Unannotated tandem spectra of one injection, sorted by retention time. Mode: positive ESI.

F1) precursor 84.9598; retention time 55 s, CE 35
m/z=65.4562 int=100.0
m/z=78.2869 int=99.9
m/z=58.8961 int=99.5
m/z=51.5337 int=98.5
m/z=58.4251 int=94.4

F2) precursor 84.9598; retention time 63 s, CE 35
m/z=51.0563 int=100.0
m/z=56.0453 int=92.6
m/z=58.6048 int=92.4
m/z=68.2580 int=86.0

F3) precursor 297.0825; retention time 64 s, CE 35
m/z=283.0316 int=100.0
m/z=266.9998 int=84.9
m/z=281.0521 int=66.8
m/z=73.0472 int=57.2
m/z=225.0439 int=28.9
m/z=91.0577 int=19.8
m/z=265.0213 int=18.1

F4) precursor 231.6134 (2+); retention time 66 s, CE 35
m/z=128.0711 int=100.0
m/z=82.0656 int=53.6
m/z=262.1408 int=23.6
m/z=173.0928 int=22.7
m/z=199.1084 int=21.7
m/z=84.0448 int=11.4
m/z=302.1358 int=10.9
m/z=70.0655 int=9.3
m/z=244.1298 int=7.3
m/z=90.0551 int=7.1

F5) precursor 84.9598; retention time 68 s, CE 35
m/z=56.9652 int=100.0
m/z=72.7120 int=82.8
m/z=77.9661 int=81.0
m/z=78.4509 int=78.0
m/z=69.9049 int=77.5
m/z=64.1805 int=72.1
m/z=61.6054 int=69.3

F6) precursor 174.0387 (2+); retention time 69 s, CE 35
m/z=174.0392 int=100.0
m/z=113.9642 int=33.5
m/z=56.9425 int=11.6
m/z=100.0761 int=9.1
m/z=238.0460 int=7.3
m/z=97.9690 int=7.1
m/z=95.6468 int=7.0
m/z=75.5151 int=6.7
m/z=115.0021 int=6.6
m/z=263.6382 int=6.4

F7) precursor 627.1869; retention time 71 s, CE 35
m/z=174.0393 int=100.0
m/z=325.0893 int=26.0

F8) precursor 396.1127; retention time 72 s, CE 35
m/z=174.0393 int=100.0
m/z=245.0642 int=2.5

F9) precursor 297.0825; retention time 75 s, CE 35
m/z=283.0310 int=100.0
m/z=267.0003 int=94.4
m/z=281.0519 int=76.2
m/z=73.0472 int=74.5
m/z=91.0576 int=32.2
m/z=225.0435 int=31.6
m/z=229.0023 int=19.2
m/z=265.0198 int=13.4
m/z=97.8745 int=12.0
m/z=180.0031 int=11.4

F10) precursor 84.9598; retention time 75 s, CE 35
m/z=67.2434 int=100.0
m/z=67.8349 int=98.8
m/z=73.3236 int=91.5
m/z=58.4688 int=90.6
m/z=80.0428 int=87.2
m/z=80.6410 int=86.3

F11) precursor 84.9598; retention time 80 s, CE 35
m/z=52.0319 int=100.0
m/z=53.9099 int=97.7
m/z=53.6727 int=93.8
m/z=51.8515 int=93.7
m/z=58.6062 int=93.1
m/z=68.5154 int=89.6
m/z=53.6985 int=82.7

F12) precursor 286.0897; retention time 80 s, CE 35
m/z=286.0905 int=100.0
m/z=173.5458 int=40.6
m/z=268.0804 int=29.4
m/z=148.1970 int=15.7
m/z=135.3236 int=14.2
m/z=130.7414 int=14.1
m/z=119.3399 int=14.1
m/z=58.8230 int=13.9
m/z=76.2919 int=13.5
m/z=66.1696 int=13.4

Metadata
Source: Vibrio cholerae
Instrument: Thermo Fusion Orbitrap
Material: bacterial cells
Strain: N16961 background
Method: rp pos
Run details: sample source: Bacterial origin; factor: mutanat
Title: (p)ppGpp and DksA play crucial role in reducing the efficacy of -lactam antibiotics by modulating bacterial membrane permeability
